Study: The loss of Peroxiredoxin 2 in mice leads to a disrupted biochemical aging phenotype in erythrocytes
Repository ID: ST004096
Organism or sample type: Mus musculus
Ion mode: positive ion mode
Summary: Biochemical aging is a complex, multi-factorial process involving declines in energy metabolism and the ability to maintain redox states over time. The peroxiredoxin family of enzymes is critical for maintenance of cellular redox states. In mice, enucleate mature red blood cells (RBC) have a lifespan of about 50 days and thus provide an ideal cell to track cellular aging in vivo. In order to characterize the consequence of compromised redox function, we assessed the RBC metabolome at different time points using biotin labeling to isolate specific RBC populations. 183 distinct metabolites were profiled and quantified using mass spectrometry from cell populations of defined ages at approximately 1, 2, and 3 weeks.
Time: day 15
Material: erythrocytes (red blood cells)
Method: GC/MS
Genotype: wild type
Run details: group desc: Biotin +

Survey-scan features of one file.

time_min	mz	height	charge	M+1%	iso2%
17.66	192.8	1.6e5	-	-	-
17.66	295.1	9.5e4	1	34	-
17.66	77.0	6.6e4	-	-	-
17.67	219.1	7.5e4	-	-	-
17.67	197.2	7.5e4	-	-	-
17.67	134.1	7.2e4	-	-	-
17.68	149.2	8.6e4	-	-	-
17.68	191.9	1.0e5	-	-	-
17.69	328.2	7.2e4	-	-	-
17.69	431.3	6.8e4	-	-	-
17.69	59.1	1.2e5	-	-	-
17.69	102.8	7.0e4	-	-	-
17.69	71.3	6.6e4	-	-	-
17.69	115.1	6.3e4	-	-	-
17.70	177.1	1.5e5	-	-	-
17.70	253.3	6.5e4	-	-	-
17.71	269.0	6.8e4	-	-	-
17.71	145.8	6.5e4	-	-	-
17.72	71.7	7.7e4	-	-	-
17.72	428.6	7.5e4	-	-	-
17.72	265.3	7.9e4	-	-	-
17.72	118.9	7.8e4	-	-	-
17.72	253.0	7.6e4	-	-	-
17.72	328.0	7.0e4	-	-	-
17.72	326.1	9.2e4	-	-	-
17.72	401.0	6.6e4	-	-	-
17.73	148.2	1.2e5	-	-	-
17.73	190.3	7.6e4	-	-	-
17.73	324.3	7.3e4	-	-	-
17.74	205.8	1.8e5	-	-	-
17.74	357.2	7.4e4	-	-	-
17.74	134.3	6.5e4	-	-	-
17.75	114.9	6.7e4	-	-	-
17.75	192.2	1.4e5	-	-	-
17.75	132.4	9.8e4	-	-	-
17.75	251.1	7.9e4	-	-	-
17.75	266.2	6.7e4	-	-	-
17.76	429.1	2.1e5	-	-	-
17.76	72.4	2.7e5	-	-	-
17.76	205.2	1.9e5	-	-	-
17.76	190.7	1.2e5	-	-	-
17.76	210.1	9.4e4	-	-	-
17.77	265.0	1.4e5	-	-	-
17.77	96.9	1.1e5	-	-	-
17.77	431.2	6.4e4	-	-	-
17.77	400.7	6.8e4	-	-	-
17.77	222.2	7.5e4	-	-	-
17.78	95.6	9.6e4	-	-	-
17.78	163.0	9.6e4	-	-	-
17.78	356.1	8.5e4	-	-	-
17.78	118.2	7.9e4	-	-	-
17.79	280.7	2.9e5	-	-	-
17.80	430.2	9.5e4	-	-	-
17.80	55.1	7.8e4	-	-	-
17.80	119.0	8.7e4	-	-	-
17.80	399.2	8.0e4	-	-	-
17.80	203.2	7.8e4	-	-	-
17.81	72.4	2.6e5	-	-	-
17.81	204.8	1.3e5	-	-	-
17.82	429.3	1.1e5	-	-	-
17.82	279.2	7.1e4	-	-	-
17.82	194.2	6.7e4	-	-	-
17.82	190.2	6.6e4	-	-	-
17.82	280.1	1.7e5	-	-	-
17.82	220.8	1.4e5	-	-	-
17.82	265.2	1.1e5	-	-	-
17.82	133.4	8.1e4	-	-	-
17.82	328.1	7.9e4	-	-	-
17.82	91.1	6.6e4	-	-	-
17.83	354.8	9.1e4	-	-	-
17.83	340.2	8.1e4	-	-	-
17.83	343.1	1.5e5	-	-	-
17.83	249.0	1.1e5	-	-	-
17.83	204.4	9.5e4	-	-	-
17.84	163.2	6.8e4	-	-	-
17.85	265.1	1.5e5	-	-	-
17.85	210.0	1.0e5	-	-	-
17.85	96.8	9.2e4	-	-	-
17.85	326.0	7.4e4	-	-	-
17.86	145.7	7.9e4	-	-	-
17.86	165.1	6.3e4	-	-	-
17.87	279.1	9.8e4	-	-	-
17.87	149.1	1.0e5	-	-	-
17.88	220.3	7.3e4	-	-	-
17.88	284.0	7.1e4	-	-	-
17.88	489.2	6.6e4	-	-	-
17.88	132.6	1.2e5	-	-	-
17.88	59.1	6.7e4	-	-	-
17.89	429.3	1.6e5	-	-	-
17.89	95.9	2.2e5	-	-	-
17.89	249.1	9.8e4	-	-	-
17.89	146.3	9.6e4	-	-	-
17.89	266.2	7.4e4	-	-	-
17.89	103.1	7.2e4	-	-	-
17.90	222.2	6.4e4	-	-	-
17.90	280.4	1.8e5	-	-	-
17.90	279.5	1.1e5	-	-	-
17.90	401.0	7.0e4	-	-	-
17.90	430.5	7.0e4	-	-	-
17.90	163.0	7.0e4	-	-	-
17.91	117.1	7.6e4	-	-	-
17.91	66.1	6.7e4	-	-	-
17.91	205.2	1.8e5	-	-	-
17.91	268.1	7.3e4	-	-	-
17.91	189.1	7.0e4	-	-	-
17.92	132.5	9.2e4	-	-	-
17.93	339.8	1.0e5	-	-	-
17.93	329.1	7.1e4	-	-	-
17.93	210.1	6.7e4	-	-	-
17.93	190.2	7.5e4	-	-	-
17.94	205.4	1.4e5	-	-	-
17.94	149.3	8.7e4	-	-	-
17.94	71.3	8.0e4	-	-	-
17.95	355.1	1.6e5	-	-	-
17.95	220.6	7.6e4	-	-	-
17.95	267.1	2.1e5	-	-	-
17.95	205.1	1.1e5	-	-	-
17.95	135.1	1.1e5	-	-	-
17.96	95.6	1.5e5	-	-	-
17.96	279.2	7.7e4	-	-	-
17.97	206.0	2.8e5	-	-	-
17.97	251.1	9.6e4	-	-	-
17.97	237.0	7.0e4	-	-	-
17.97	278.1	6.3e4	-	-	-
17.97	96.3	2.3e5	-	-	-
17.98	328.1	7.4e4	-	-	-
17.98	134.8	7.4e4	-	-	-
17.98	210.2	7.3e4	-	-	-
17.98	194.1	7.0e4	-	-	-
17.98	179.2	6.8e4	-	-	-
17.98	195.1	6.7e4	-	-	-
17.99	265.2	1.3e5	-	-	-
18.00	149.3	6.8e4	-	-	-
18.00	146.3	1.1e5	-	-	-
18.00	311.1	6.4e4	-	-	-
18.00	132.4	8.9e4	-	-	-
18.00	264.6	6.4e4	-	-	-
18.01	280.3	9.9e4	-	-	-
18.02	399.1	8.1e4	-	-	-
